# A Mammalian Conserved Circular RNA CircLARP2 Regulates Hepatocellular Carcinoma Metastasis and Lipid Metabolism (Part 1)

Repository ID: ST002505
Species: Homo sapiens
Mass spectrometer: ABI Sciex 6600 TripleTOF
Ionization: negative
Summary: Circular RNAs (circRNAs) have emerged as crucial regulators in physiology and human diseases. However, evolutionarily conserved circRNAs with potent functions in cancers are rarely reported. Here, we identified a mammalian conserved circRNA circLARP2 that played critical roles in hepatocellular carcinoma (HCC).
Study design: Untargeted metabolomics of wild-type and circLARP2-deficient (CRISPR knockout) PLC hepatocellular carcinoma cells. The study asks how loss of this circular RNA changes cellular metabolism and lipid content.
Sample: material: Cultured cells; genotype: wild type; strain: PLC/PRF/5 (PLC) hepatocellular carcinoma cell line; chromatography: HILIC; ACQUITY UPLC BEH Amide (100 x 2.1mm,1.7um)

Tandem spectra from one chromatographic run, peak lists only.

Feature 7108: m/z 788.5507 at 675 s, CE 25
281.250:1000
728.563:384
253.218:120
255.234:113
464.316:85
283.265:40
446.307:25
701.517:24
419.259:21
78.958:20

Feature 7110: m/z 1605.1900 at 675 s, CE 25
112.985:1000
281.250:73
731.587:53
255.235:51
730.585:41
443.456:40
1050.103:40
321.404:39
180.006:38
444.168:38

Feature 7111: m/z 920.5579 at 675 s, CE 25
174.956:1000
146.961:317
803.052:43
752.867:38
300.758:36
286.358:34

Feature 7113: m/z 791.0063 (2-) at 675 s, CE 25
730.578:1000
281.250:819
255.234:698
731.582:327
282.253:87
466.331:71
256.237:68
492.349:50
253.218:28
448.321:20

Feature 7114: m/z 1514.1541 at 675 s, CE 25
281.250:1000
307.265:648
279.234:565
768.561:365
742.543:213
303.234:107
260.364:79
1350.048:77
687.306:77
283.266:70

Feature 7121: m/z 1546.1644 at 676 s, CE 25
327.235:1000
357.284:536
774.545:401
283.244:367
776.562:298
281.250:220
800.556:195
1501.345:166
493.485:152
96.014:140

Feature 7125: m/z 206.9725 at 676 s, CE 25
162.983:1000
206.973:485
118.992:147
187.796:15

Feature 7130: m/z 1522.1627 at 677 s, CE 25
357.281:1000
776.562:539
331.267:117
327.234:103
436.284:102
305.249:78
418.274:49
750.549:48
328.238:47
775.551:45

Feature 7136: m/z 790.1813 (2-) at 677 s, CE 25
730.579:1000
281.250:731
255.234:269
466.331:55
253.218:37
492.350:21
448.322:19
255.203:12

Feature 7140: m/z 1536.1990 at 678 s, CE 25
730.579:1000
281.250:913
255.234:337
466.333:71
790.600:54
253.218:51
731.584:39
492.348:25
282.253:24
448.322:16

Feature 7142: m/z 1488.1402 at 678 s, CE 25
281.250:1000
279.234:685
742.543:630
283.265:243
307.266:190
301.950:90
255.234:78
140.011:48
480.311:41
743.540:39

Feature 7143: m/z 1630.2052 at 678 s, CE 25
112.985:1000
281.251:126
78.218:98
730.582:93
437.588:93
209.762:90
340.611:86
111.435:74
244.615:74
113.722:69

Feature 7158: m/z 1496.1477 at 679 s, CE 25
305.250:1000
750.547:664
303.234:542
331.268:145
462.303:103
724.531:80
357.284:58
277.218:55
159.099:51
330.016:50

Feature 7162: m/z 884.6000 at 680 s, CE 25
112.985:1000
213.754:52
824.622:46
281.249:41
332.270:40
333.272:28
228.066:26
146.130:25
542.003:24
346.419:24

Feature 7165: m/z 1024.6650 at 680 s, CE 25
1024.666:1000
195.155:40
193.524:39
96.634:35

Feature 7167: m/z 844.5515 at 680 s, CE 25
281.250:1000
784.589:880
321.281:731
295.265:503
255.234:414
357.281:338
293.250:197
267.234:189
776.562:144
279.233:122

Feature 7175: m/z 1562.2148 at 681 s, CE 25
281.250:1000
756.594:436
730.578:411
255.234:107
492.348:48
731.584:36
253.219:35
282.253:31
466.335:25
279.235:24

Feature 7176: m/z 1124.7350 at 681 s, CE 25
1078.726:1000
179.056:851
89.024:726
161.045:715
101.024:579
221.067:463
143.035:427
113.024:375
754.624:360
263.077:219

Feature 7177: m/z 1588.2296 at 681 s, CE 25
281.249:1000
756.591:751
303.234:92
282.254:84
492.348:68
757.602:68
781.603:58
731.581:57
304.238:54
433.893:41

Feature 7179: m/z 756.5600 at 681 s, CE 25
281.249:1000
492.348:72
474.337:28
295.265:16

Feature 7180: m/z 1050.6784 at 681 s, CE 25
1050.680:1000
530.907:145
420.390:144
675.186:134
95.102:133
989.018:132
392.260:129
239.231:120

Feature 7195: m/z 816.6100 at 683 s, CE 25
281.249:1000
756.594:372
492.349:73
474.337:24
307.265:16

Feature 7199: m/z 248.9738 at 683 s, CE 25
248.974:1000
112.985:10
245.843:7
192.135:6

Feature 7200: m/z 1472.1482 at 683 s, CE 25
255.234:1000
281.249:976
700.531:723
436.285:88
701.533:73
282.253:66
462.301:66
256.238:48
305.251:45
702.535:40

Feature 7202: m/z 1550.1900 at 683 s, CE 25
281.250:1000
255.233:529
357.282:481
358.285:405
744.562:358
777.573:346
301.963:301
730.587:234
214.826:219
78.958:214

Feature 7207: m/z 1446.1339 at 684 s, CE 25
255.234:1000
281.250:711
700.532:490
674.516:103
436.285:70
462.301:50
701.536:36
256.238:33
282.253:30
227.202:25

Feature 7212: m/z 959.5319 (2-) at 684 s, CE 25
290.088:1000
87.008:495
959.530:314
301.901:160
1293.124:137
340.025:131
612.536:128
142.050:125
111.500:115
149.531:114

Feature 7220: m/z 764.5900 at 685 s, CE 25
255.234:1000
331.265:469
704.562:425
303.234:82
466.330:58
319.266:44
305.250:37
450.298:34
448.323:30
256.237:29

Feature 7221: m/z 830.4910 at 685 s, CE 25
281.250:1000
830.487:276
770.572:241
255.234:95
279.234:75
520.239:74
546.253:42
506.327:40
411.208:39
385.191:28

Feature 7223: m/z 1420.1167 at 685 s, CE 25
255.234:1000
674.511:368
281.251:302
700.528:173
436.282:98
227.202:83
255.262:80
1176.580:56
701.529:54
178.902:49

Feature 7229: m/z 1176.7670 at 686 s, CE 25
179.056:1000
1130.761:877
161.045:788
89.024:781
101.024:676
221.067:515
143.035:397
806.655:377
113.024:305
119.034:303

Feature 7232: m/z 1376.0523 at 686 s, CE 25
255.234:1000
281.250:599
700.532:291
674.516:285
436.285:97
227.203:46
130.929:35
1155.721:33
126.865:32
677.933:31

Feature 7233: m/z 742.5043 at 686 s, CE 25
281.250:1000
279.234:489
283.265:138
255.234:115
307.265:46
140.011:29
674.518:29
269.250:23
480.310:22
196.039:21

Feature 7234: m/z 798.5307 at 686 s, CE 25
281.249:1000
730.541:458
306.253:365
267.234:334
269.250:301
283.265:217
305.250:202
295.265:157
307.257:123
96.959:104

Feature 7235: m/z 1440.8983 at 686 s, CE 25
290.088:1000
281.250:501
87.008:409
1440.902:399
701.537:272
305.246:250
255.232:248
591.919:193
931.621:187
240.905:183

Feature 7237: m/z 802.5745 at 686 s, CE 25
281.250:1000
357.281:492
742.578:342
802.578:84
478.333:67
269.250:60
462.301:49
253.218:34
460.321:26
444.290:20

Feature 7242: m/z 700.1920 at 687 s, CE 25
281.250:1000
255.234:382
436.285:75
418.274:34
462.302:29
140.011:18
444.292:11
196.038:10

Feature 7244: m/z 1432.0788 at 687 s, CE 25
281.250:1000
700.531:275
255.234:275
730.541:250
267.234:176
269.249:152
283.265:95
295.266:50
436.286:49
140.012:28

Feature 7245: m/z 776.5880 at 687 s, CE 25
329.250:1000
357.281:716
255.234:503
269.250:411
716.561:317
303.234:258
327.233:184
464.316:159
253.218:125
436.286:85

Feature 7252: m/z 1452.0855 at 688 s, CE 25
303.234:1000
281.249:845
750.547:422
700.530:335
255.234:207
464.316:132
259.243:69
436.286:61
446.307:46
282.254:40

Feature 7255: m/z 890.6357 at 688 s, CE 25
355.266:1000
830.607:431
339.327:205
492.350:157
311.276:93
475.324:91
152.995:90
474.337:51
159.867:46
655.466:43

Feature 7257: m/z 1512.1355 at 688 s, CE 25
281.249:1000
700.531:461
255.234:253
436.284:58
253.218:38
701.535:34
303.652:29
940.900:28
123.728:26
310.824:25

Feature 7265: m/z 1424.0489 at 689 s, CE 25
281.250:1000
700.531:370
255.233:205
436.287:60
253.219:47
418.275:34
1424.034:27
78.958:22
462.300:21
472.112:17

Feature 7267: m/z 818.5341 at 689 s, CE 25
303.234:1000
281.250:599
758.594:514
750.549:305
282.253:269
308.268:157
269.249:151
283.256:149
464.314:146
307.267:117

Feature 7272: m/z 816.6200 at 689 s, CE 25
281.249:1000
756.594:708
307.265:497
279.234:349
492.346:71
466.332:35
474.340:32
494.363:29
253.219:29
308.271:21

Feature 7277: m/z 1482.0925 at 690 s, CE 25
303.234:1000
281.250:896
750.542:427
267.234:327
730.549:278
464.316:154
780.558:152
303.197:95
269.249:91
297.281:90

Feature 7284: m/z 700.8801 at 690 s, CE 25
281.249:1000
255.234:150
282.253:122
436.285:72
253.218:63
418.275:36
140.011:18
256.236:16
196.038:12

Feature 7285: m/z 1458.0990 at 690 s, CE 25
281.249:1000
700.532:225
295.265:129
756.559:107
267.233:82
730.539:71
255.234:70
726.549:59
253.217:43
436.284:37

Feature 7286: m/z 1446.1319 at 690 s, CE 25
281.250:1000
700.532:428
255.233:164
436.282:81
253.218:54
282.254:46
701.535:35
418.274:26
217.174:20
172.145:17

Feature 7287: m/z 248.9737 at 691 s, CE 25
248.974:1000
241.855:9
191.930:8

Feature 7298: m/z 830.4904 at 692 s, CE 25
281.249:1000
770.630:689
830.487:458
520.239:168
168.043:143
355.265:87
411.208:85
279.233:56
506.328:41
223.965:41

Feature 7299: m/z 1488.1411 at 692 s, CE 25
281.250:1000
700.531:320
255.235:96
253.218:74
282.253:55
436.289:46
726.546:42
418.272:28
462.302:18
642.916:16

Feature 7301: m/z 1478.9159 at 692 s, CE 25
281.250:1000
303.234:565
329.250:439
282.253:287
304.237:185
777.570:167
330.254:164
750.543:155
776.559:152
751.552:142

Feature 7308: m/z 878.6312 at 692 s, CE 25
818.612:1000
357.283:924
327.234:913
329.251:380
301.947:356
283.244:344
229.195:205
615.193:193
457.500:163
601.558:161

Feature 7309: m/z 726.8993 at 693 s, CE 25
281.250:1000
282.253:110
462.301:68
444.291:27
140.011:13
463.303:12
196.038:10

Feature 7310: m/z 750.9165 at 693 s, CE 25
303.234:1000
464.316:132
304.238:118
259.244:77
446.305:41
140.011:21
465.318:19
205.196:16
196.038:14
78.958:14

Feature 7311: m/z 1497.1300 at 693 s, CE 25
281.249:1000
303.232:422
305.249:299
282.253:223
751.547:126
306.252:122
750.542:116
726.541:97
304.237:93
303.200:93

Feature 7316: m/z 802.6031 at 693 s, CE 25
281.249:1000
742.578:434
329.250:222
295.265:206
357.282:153
255.234:69
478.333:69
383.297:69
253.218:64
490.333:39

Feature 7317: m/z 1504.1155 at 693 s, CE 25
281.250:1000
329.250:832
776.567:390
303.234:331
726.546:271
464.319:132
304.236:131
750.551:95
751.556:90
281.283:81

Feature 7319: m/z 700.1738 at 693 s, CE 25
281.249:1000
255.233:126
253.218:113
436.284:74
418.275:29
140.011:14
301.901:11

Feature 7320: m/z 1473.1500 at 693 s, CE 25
281.250:1000
282.252:269
700.531:172
701.535:126
727.552:89
253.217:79
255.233:62
436.283:60
726.549:55
301.906:50

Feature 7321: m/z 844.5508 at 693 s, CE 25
293.250:1000
329.250:666
784.592:527
283.265:321
281.249:297
776.564:261
307.266:146
295.264:134
279.232:115
464.317:88

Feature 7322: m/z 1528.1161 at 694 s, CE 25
329.250:1000
303.234:894
281.249:816
776.560:534
750.551:272
464.315:226
282.252:187
628.660:144
295.263:137
777.567:128

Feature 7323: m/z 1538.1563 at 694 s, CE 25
303.234:1000
750.547:478
281.249:252
329.250:172
464.317:156
776.565:102
259.245:70
304.238:66
726.545:57
446.307:55

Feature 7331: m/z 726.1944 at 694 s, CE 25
281.249:1000
462.301:76
444.289:32
140.012:13

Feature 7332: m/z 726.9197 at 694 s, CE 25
281.249:1000
282.253:113
462.301:68
444.291:29
140.011:15
463.306:10
196.038:10

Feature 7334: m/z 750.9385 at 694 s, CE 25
303.234:1000
304.238:136
464.316:131
259.244:79
446.305:40
140.011:27
465.317:24
196.038:19
78.958:15
205.197:14

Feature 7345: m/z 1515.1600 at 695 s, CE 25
281.249:1000
282.253:266
726.547:211
727.551:189
462.301:56
700.532:27
444.290:27
463.304:24
701.536:20
255.233:16

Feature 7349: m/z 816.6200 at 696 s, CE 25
281.250:1000
279.234:968
756.594:879
307.265:369
283.266:100
492.348:64
494.364:61
729.547:55
419.256:55
152.995:50

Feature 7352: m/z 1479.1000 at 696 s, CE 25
281.250:1000
303.233:781
282.254:321
329.251:273
750.552:233
304.238:230
290.090:223
777.569:201
751.550:193
726.557:166

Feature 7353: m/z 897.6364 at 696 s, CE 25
112.985:1000
769.623:135
282.254:47
379.163:36
249.001:35
580.211:33

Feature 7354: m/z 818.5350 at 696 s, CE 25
303.234:1000
281.249:938
758.593:694
750.549:401
282.252:339
280.237:245
279.233:238
269.250:187
295.267:139
308.270:125

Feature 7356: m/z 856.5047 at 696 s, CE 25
305.250:1000
856.501:450
796.594:368
283.265:324
281.250:298
546.257:180
411.208:155
168.043:92
112.985:56
678.425:54

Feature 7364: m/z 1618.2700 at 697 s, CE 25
769.626:1000
770.629:981
281.249:306
168.043:211
743.608:106
744.611:92
772.593:91
78.958:83
255.234:68
283.265:62

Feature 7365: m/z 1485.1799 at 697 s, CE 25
281.250:1000
700.532:254
726.545:228
253.218:80
282.254:75
290.090:73
727.555:57
255.235:52
307.267:40
87.008:38

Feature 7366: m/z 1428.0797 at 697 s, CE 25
281.249:1000
726.544:239
700.532:149
301.898:113
253.217:83
693.201:74
298.931:62
216.248:60
468.339:54
647.115:53

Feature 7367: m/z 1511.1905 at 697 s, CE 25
281.249:1000
726.546:396
462.301:70
303.235:61
307.264:56
727.563:44
301.985:31
444.274:30
93.663:29
206.117:28

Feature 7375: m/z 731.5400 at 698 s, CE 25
281.249:1000
282.253:828
267.234:590
268.237:423
255.234:379
256.237:311
283.264:178
253.217:176
284.267:148
269.250:119

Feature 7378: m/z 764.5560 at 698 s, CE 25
331.266:1000
255.234:484
764.562:225
704.562:175
319.265:162
303.237:117
450.301:81
305.252:61
432.287:45
466.331:39

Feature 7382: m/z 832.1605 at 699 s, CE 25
281.250:1000
772.590:410
283.265:321
255.234:118
309.281:82
508.341:45
168.043:33
224.069:16
490.330:11

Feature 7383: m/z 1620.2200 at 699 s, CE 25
281.250:1000
772.589:810
283.265:315
255.234:99
309.281:91
508.343:52
832.611:36
773.589:29
168.043:27
282.252:20

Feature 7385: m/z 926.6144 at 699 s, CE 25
112.985:1000
342.214:32
573.373:32
205.891:31
281.249:30
720.385:29
617.003:28
375.449:28
217.176:28
88.927:27

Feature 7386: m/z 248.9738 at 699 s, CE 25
248.974:1000
184.234:7
201.043:7

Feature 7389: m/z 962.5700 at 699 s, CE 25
174.956:1000
916.679:401
146.961:310
89.024:282
101.024:222
113.024:135
179.056:132
119.034:113
161.046:97
736.616:74

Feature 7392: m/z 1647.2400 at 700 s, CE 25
281.250:1000
282.253:248
772.590:241
773.592:233
799.609:232
309.281:225
798.605:221
283.265:142
310.284:66
284.270:34

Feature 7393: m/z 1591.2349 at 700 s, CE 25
743.609:1000
281.250:370
772.587:154
283.265:89
168.043:84
742.584:74
773.599:72
282.253:71
78.958:52
744.609:46

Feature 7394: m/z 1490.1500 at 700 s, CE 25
281.250:1000
702.546:516
255.234:330
282.253:205
253.217:138
701.536:134
700.530:74
438.300:52
254.220:39
420.292:32

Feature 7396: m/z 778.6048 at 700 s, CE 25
255.234:1000
329.250:842
718.578:708
269.250:643
466.332:172
330.254:162
241.218:130
331.259:105
303.234:76
285.260:73

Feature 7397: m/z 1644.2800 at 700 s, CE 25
795.641:1000
796.644:880
769.627:387
770.625:343
281.248:312
168.043:189
773.591:97
772.588:86
301.903:80
78.958:79

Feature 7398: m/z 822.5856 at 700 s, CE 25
281.249:1000
772.591:303
283.266:291
303.236:61
508.335:48
168.043:47
309.280:46
208.153:43
305.249:42
212.878:37

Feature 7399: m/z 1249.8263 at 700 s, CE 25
290.089:1000
87.008:372
1249.814:237
467.058:58
136.938:57
337.862:55
457.416:55
875.391:54
137.869:52
100.032:49

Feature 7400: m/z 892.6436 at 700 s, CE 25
355.266:1000
832.624:543
311.274:219
494.360:172
359.298:130
701.697:116
407.349:95

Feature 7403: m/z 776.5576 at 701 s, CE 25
329.250:1000
255.234:332
776.563:278
464.316:149
716.561:146
303.234:129
282.252:115
283.257:106
253.218:100
285.260:88

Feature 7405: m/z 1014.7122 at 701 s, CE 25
968.709:1000
89.024:681
101.024:529
113.024:432
179.056:365
119.035:289
644.604:266
161.045:255
143.034:192
806.660:175

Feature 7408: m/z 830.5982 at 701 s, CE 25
770.629:1000
168.043:205
281.250:200
78.958:71
769.620:40
169.046:19
295.266:10

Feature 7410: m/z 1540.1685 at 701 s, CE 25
281.250:1000
303.234:702
307.265:612
726.549:571
752.562:479
279.234:302
304.237:123
301.898:121
751.548:108
259.246:82

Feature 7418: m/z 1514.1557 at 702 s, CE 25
281.250:1000
726.548:677
279.234:523
307.265:402
700.530:100
253.218:88
462.302:63
255.234:48
464.319:38
436.291:33

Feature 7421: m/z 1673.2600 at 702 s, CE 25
281.249:1000
799.608:432
798.604:409
309.281:351
282.253:292
310.285:148
633.115:43
253.218:42
795.486:38
278.951:37

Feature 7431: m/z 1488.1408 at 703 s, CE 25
281.250:1000
700.530:583
253.219:358
255.234:188
436.287:69
160.075:40
449.524:39
282.252:37
492.218:37
1330.146:36

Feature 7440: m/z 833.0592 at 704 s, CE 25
281.250:1000
283.265:326
282.253:201
773.593:198
772.590:140
284.269:62
508.343:36
168.043:26
213.794:23
255.233:19
